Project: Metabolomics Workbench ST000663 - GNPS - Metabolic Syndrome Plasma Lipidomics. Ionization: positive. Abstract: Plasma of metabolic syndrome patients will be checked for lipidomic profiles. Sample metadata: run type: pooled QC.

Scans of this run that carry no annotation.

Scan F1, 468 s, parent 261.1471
98.977 100
99.980 37
116.986 7
140.001 16
141.005 24
141.018 4
141.039 10
158.994 24
159.034 11
159.995 18
163.146 6
180.978 11
201.024 26
201.058 9
220.030 9
220.062 6
226.141 7
261.145 13

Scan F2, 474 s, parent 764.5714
102.129 11
184.075 2
196.093 1
413.267 1
478.332 1
579.169 1
579.528 11
592.491 1
721.573 1
746.601 1
764.571 100

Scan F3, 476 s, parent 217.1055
56.965 2
98.975 76
101.058 9
111.048 3
128.065 11
157.017 24
217.107 100

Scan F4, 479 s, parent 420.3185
85.101 22
149.017 35
162.954 13
264.275 17
297.245 6
309.043 24
313.005 57
319.188 25
325.043 74
343.054 6
355.088 20
367.336 100
385.212 27
385.303 34
385.341 11
403.302 7
403.319 28
411.310 7

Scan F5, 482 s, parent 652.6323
59.063 21
261.108 3
337.276 15
355.318 13
355.326 5
576.556 6
617.524 4
617.542 16
634.610 38
652.632 100

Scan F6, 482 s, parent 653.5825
59.063 100
355.320 42
356.325 16

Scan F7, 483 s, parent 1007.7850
413.265 79
414.281 2
616.555 4
616.573 7
617.512 100
617.557 3
947.570 8
1007.794 48

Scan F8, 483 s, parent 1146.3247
221.084 2
266.999 2
281.051 6
297.083 2
299.062 1
341.018 7
355.070 25
371.101 27
415.036 2
429.088 23
445.119 21
503.107 9
519.135 4
577.120 3
651.146 2
1095.253 3
1111.288 27
1146.322 100

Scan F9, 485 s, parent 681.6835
440.205 3
495.263 6
496.267 12
551.328 4
552.331 22
576.579 2
607.385 3
608.396 33
664.455 100
681.682 5

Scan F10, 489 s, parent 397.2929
57.072 4
149.023 30
150.026 11
155.029 15
173.034 5
173.044 14
216.955 8
232.938 4
256.962 16
256.974 4
262.148 11
263.129 7
285.172 18
337.106 8
380.184 5
380.208 18
380.230 6
397.292 100

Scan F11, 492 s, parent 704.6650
59.064 13
150.051 1
155.014 3
184.072 6
264.267 3
314.295 4
627.281 3
687.466 3
704.662 100

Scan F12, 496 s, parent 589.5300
59.064 43
589.527 100

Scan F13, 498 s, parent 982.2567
223.064 1
266.998 2
281.051 4
297.083 2
299.061 1
341.018 5
355.068 19
359.030 1
371.100 20
415.034 1
429.085 10
445.119 14
503.109 2
519.139 3
982.253 100

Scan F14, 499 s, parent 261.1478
98.977 100
99.977 34
139.998 10
140.993 10
141.005 10
141.034 13
159.003 31
159.029 5
160.003 26
160.034 17
178.049 4
201.024 12
219.057 8

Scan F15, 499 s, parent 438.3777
88.114 6
89.064 23
133.086 10
149.022 15
155.035 8
173.041 5
210.182 6
239.148 100
256.972 19
257.955 7
257.975 7
377.897 4
378.127 12
397.290 91
403.284 29
421.343 26
421.355 29
438.375 40

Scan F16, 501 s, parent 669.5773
59.070 13
279.091 95
279.155 38
413.263 46
598.631 55
607.168 42
634.580 100

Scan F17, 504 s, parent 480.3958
88.113 100
89.116 37
90.121 6
102.130 8
149.025 6
177.093 10
207.033 11
209.008 3
223.067 12
281.046 27
297.088 20
299.059 2
371.099 11
377.938 3
385.351 4
420.336 6
463.377 13
480.390 37

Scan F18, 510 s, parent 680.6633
59.063 13
383.146 3
439.202 4
495.267 19
551.330 22
604.599 4
607.390 26
662.640 6
663.454 100
680.666 99

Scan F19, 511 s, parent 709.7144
88.113 24
264.268 6
282.276 2
604.607 26
622.605 10
630.625 2
709.712 100

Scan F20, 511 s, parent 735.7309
88.113 30
184.075 1
264.269 4
282.277 1
604.600 1
612.609 3
630.616 20
648.627 7
648.661 3
735.732 100

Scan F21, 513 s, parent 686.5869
385.327 4
626.294 11
669.475 11
670.580 14
670.618 32
686.585 100

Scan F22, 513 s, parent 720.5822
149.024 38
205.087 30
313.140 19
391.285 52
404.311 100
422.330 32

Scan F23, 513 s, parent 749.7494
102.129 26
342.092 7
413.262 5
430.331 13
630.628 13
632.628 23
648.550 3
749.744 100

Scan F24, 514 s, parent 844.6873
163.110 4
177.128 4
201.026 6
219.172 12
243.077 16
243.098 4
299.138 8
351.137 43
407.192 33
463.268 5
589.396 6
645.447 2
645.481 27
784.577 5
827.662 100
827.705 11
844.679 35

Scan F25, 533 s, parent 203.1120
82.999 61
101.009 100
101.948 6
111.006 5
119.019 22
123.080 6
142.078 6
142.975 6
143.019 17
143.037 6
143.056 43
161.065 29
161.093 11
173.109 5
185.080 7
185.130 7
186.111 10
203.110 11

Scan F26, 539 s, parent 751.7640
88.114 35
89.116 8
102.129 50
163.077 3
264.271 3
344.160 4
432.354 5
434.354 2
632.627 4
633.633 7
634.644 3
652.641 3
710.381 6
734.583 3
734.629 2
749.137 4
749.179 2
751.765 100

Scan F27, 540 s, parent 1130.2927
223.063 1
267.000 1
281.050 2
297.083 1
299.060 1
341.018 3
355.069 10
371.101 15
415.032 1
429.088 6
445.120 10
503.103 2
519.139 2
593.156 1
1130.292 100

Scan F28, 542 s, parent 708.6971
59.063 10
409.333 1
593.521 2
607.386 1
632.636 2
673.552 1
690.674 1
691.564 3
708.694 100

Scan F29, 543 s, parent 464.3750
74.098 100
88.114 15
117.079 8
149.022 30
149.044 11
223.065 11
326.985 7
341.012 20
343.013 43
362.010 12
363.151 10
423.315 15
429.089 27
431.082 15
447.086 14
447.109 73
447.346 11
464.373 98

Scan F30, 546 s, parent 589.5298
59.062 49
572.413 14
589.535 100
